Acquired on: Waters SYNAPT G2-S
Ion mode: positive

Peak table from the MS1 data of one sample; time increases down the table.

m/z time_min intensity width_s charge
228.232 9.83 2.5e3 6 -
449.370 9.83 2.0e3 5 -
498.400 9.83 1.6e3 5 -
771.481 9.83 1.6e3 7 1
503.355 9.83 1.5e3 5 -
519.329 9.83 1.3e3 7 -
481.373 9.83 9.2e2 5 -
705.476 9.83 7.9e2 5 1
227.200 9.83 7.0e2 10 -
184.001 9.83 6.2e2 46 -
369.124 9.83 4.2e2 6 -
727.454 9.85 2.5e3 8 2
459.329 9.85 1.8e3 4 -
415.302 9.85 1.5e3 5 -
661.451 9.85 1.5e3 5 -
781.939 9.85 1.0e3 6 2
773.949 9.85 9.7e2 6 2
475.305 9.85 9.4e2 6 -
784.416 9.85 7.6e2 5 -
806.428 9.85 6.9e2 5 -
431.276 9.85 5.1e2 15 -
818.481 9.85 4.3e2 7 -
223.205 9.85 3.8e2 7 -
302.078 9.85 3.4e2 12 -
119.957 9.85 3.3e2 18 -
283.223 9.87 2.7e3 6 -
617.424 9.87 2.5e3 5 1
173.132 9.87 2.3e3 4 -
729.924 9.87 2.1e3 6 2
740.389 9.87 1.7e3 6 2
371.276 9.87 1.5e3 6 -
737.913 9.87 1.5e3 6 2
762.402 9.87 1.4e3 5 2
751.937 9.87 1.4e3 7 2
321.239 9.87 1.4e3 14 -
759.925 9.87 1.4e3 5 2
749.462 9.87 1.1e3 5 2
732.403 9.87 1.1e3 5 2
281.247 9.87 1.1e3 11 -
748.376 9.87 9.4e2 8 2
205.195 9.87 9.2e2 9 -
754.415 9.87 9.0e2 5 -
343.224 9.87 8.9e2 6 -
770.390 9.87 6.3e2 7 -
680.414 9.87 4.6e2 8 -
385.177 9.87 4.2e2 18 -
394.301 9.87 3.4e2 19 -
707.909 9.89 2.2e3 6 2
715.899 9.89 2.1e3 6 2
718.377 9.89 1.9e3 6 2
705.436 9.89 1.6e3 6 2
710.390 9.89 1.4e3 6 2
707.492 9.89 6.2e2 10 -
247.242 9.89 5.7e2 19 -
247.206 9.89 5.3e2 10 -
697.428 9.89 5.0e2 11 2
723.463 9.89 4.8e2 18 -
396.204 9.89 4.7e2 14 -
724.440 9.89 3.9e2 10 -
197.996 9.89 3.6e2 15 -
636.382 9.89 3.4e2 11 -
601.368 9.89 3.4e2 9 -
685.897 9.91 2.5e3 7 2
696.363 9.91 2.0e3 5 2
693.887 9.91 1.8e3 5 2
683.923 9.91 1.8e3 4 -
671.874 9.91 1.7e3 5 2
574.428 9.91 1.5e3 6 -
661.408 9.91 1.5e3 6 2
688.376 9.91 1.4e3 7 2
666.358 9.91 1.2e3 4 2
704.350 9.91 1.0e3 5 2
225.221 9.91 9.2e2 5 -
291.231 9.91 8.4e2 13 -
702.534 9.91 6.2e2 17 -
675.415 9.91 6.0e2 11 -
707.488 9.91 5.4e2 17 -
313.212 9.91 4.4e2 11 -
699.910 9.91 4.4e2 13 -
653.905 9.91 3.2e2 7 -
138.979 9.91 3.1e2 10 -
414.429 9.92 2.8e3 4 -
441.320 9.92 2.8e3 6 1
435.250 9.92 2.6e3 5 -
458.346 9.92 2.5e3 5 1
663.885 9.92 2.1e3 6 2
674.350 9.92 1.6e3 5 2
649.860 9.92 1.6e3 5 2
641.872 9.92 1.5e3 5 2
530.402 9.92 1.2e3 5 -
397.293 9.92 1.1e3 5 -
486.376 9.92 1.1e3 5 -
639.898 9.92 1.1e3 5 -
682.338 9.92 1.0e3 4 2
644.348 9.92 9.2e2 5 2
679.439 9.92 8.9e2 16 -
315.179 9.92 7.3e2 4 -
481.182 9.92 5.7e2 69 -
870.700 9.92 5.7e2 16 -
678.398 9.92 4.6e2 12 -
